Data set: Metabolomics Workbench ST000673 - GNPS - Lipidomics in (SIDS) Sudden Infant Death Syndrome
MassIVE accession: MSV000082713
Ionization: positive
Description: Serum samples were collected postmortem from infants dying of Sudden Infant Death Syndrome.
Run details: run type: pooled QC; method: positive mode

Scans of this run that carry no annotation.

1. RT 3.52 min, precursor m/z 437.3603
strong (>30%): 419.363 419.340 233.229 150.025 149.015
medium (5-30%): 402.326 401.341 396.304 227.213 167.035 163.146 149.050 123.120 95.084

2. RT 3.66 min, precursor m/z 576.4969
strong (>30%): 576.491 559.471 279.232
medium (5-30%): 541.459 523.453
weak (<5%): 559.296 558.457 475.379 447.340 417.362 375.318 305.249 261.221 243.213 209.156 173.133

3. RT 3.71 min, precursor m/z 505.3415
strong (>30%): 505.342
medium (5-30%): 193.049 59.063
weak (<5%): 496.874 488.295 470.387 470.349 469.381 469.350 449.130 447.390 388.245 373.306 338.229 337.212 188.150 177.112 165.088 145.104 143.153 134.073 133.066 119.083 114.090

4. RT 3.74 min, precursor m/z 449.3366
strong (>30%): 449.338 59.063
weak (<5%): 431.380 417.338 389.341

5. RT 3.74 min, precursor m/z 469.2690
strong (>30%): 469.265
medium (5-30%): 452.364 284.177 283.174
weak (<5%): 451.384 434.408 434.293 219.172 177.113 134.088 133.086 107.074 90.061 89.061 88.110 59.062

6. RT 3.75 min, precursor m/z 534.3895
strong (>30%): 534.385
medium (5-30%): 517.316 447.395 439.126 412.889 411.097 397.050 397.029 369.019 143.157 88.113
weak (<5%): 517.348 237.173 183.139 144.158 144.117 143.146 102.089 87.060

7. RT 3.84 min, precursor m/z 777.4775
strong (>30%): 777.483 648.326 219.173
medium (5-30%): 742.431 704.384 686.383 630.317 592.267 524.272 217.158 179.106 163.109
weak (<5%): 760.479 760.452 759.495 759.465 717.340 715.257 692.359 686.417 686.359 637.400 616.167 536.214 470.224 468.225 468.203 346.179 306.110 260.161 203.139

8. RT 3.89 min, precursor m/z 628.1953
strong (>30%): 628.195 371.100 355.069
medium (5-30%): 611.166 593.155 445.119 429.088 341.017 297.082 281.050 266.998 223.063
weak (<5%): 389.108 241.074 207.034

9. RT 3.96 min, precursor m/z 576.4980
strong (>30%): 576.491 559.473 279.231
medium (5-30%): 541.463 523.456
weak (<5%): 447.349 417.372 375.332 261.220 223.168 209.155 173.132 137.130 95.086 81.070

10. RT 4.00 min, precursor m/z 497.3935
strong (>30%): 497.394
medium (5-30%): 480.393 479.399 479.332 462.388 415.273 414.273 413.257 302.149 284.181 185.082 184.073 59.063
weak (<5%): 480.407 480.322 462.412 462.362 453.246 414.282 385.233 323.114 183.060 104.105 88.114

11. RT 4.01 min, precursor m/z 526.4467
strong (>30%): 526.440 88.113
medium (5-30%): 509.405 509.353 491.448 341.181 184.072
weak (<5%): 509.447 509.395 509.230 508.379 473.440 459.375 455.429 425.135 413.270 413.243 375.337 375.251 360.853 327.197 323.177 295.176 235.122 221.143 177.103 133.087 131.070 103.042 89.062 88.076 87.046

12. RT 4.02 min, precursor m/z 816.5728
strong (>30%): 816.570
medium (5-30%): 798.559 184.073
weak (<5%): 780.571 716.475 185.076
